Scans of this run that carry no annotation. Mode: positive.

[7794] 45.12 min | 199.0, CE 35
#m/z  height [%]
84.0  25
97.1  47
107.4  11
120.8  28
139.0  19
150.9  11
153.0  11
156.8  13
157.9  62
181.2  100

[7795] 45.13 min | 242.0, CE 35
#m/z  height [%]
123.4  10
195.8  6
200.8  100
205.1  7
210.4  13
224.1  42
233.0  16

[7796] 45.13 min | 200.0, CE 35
#m/z  height [%]
83.1  8
159.0  100

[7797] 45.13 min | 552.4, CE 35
#m/z  height [%]
398.0  45
506.7  56
512.3  42
533.8  100
535.1  75
536.7  58
543.7  73

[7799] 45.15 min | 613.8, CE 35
#m/z  height [%]
156.8  100

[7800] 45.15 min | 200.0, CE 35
#m/z  height [%]
96.2  16
98.0  19
100.0  6
108.0  5
111.2  5
129.1  8
158.9  100
182.1  10

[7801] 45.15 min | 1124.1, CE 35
#m/z  height [%]
879.2  39
979.3  42
1123.8  100

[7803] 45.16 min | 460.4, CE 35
#m/z  height [%]
228.2  18
337.1  37
340.3  41
395.9  12
414.1  100
418.7  39
419.5  36
442.9  79
460.0  26

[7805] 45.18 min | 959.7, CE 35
#m/z  height [%]
539.9  100
778.9  54

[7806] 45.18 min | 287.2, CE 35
#m/z  height [%]
123.1  29
185.1  23
199.2  44
241.2  96
246.2  9
259.3  40
269.0  100

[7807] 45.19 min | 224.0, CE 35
#m/z  height [%]
182.9  100
183.5  5
193.2  17
206.1  11
207.1  32
215.1  14

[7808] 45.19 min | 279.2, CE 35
#m/z  height [%]
94.8  2
139.2  3
148.9  8
162.4  3
166.6  19
204.7  100
243.8  3
247.9  3
260.9  3

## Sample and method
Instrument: LTQ-FT (Thermo Fisher Scientific)
Run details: blank or medium control
Data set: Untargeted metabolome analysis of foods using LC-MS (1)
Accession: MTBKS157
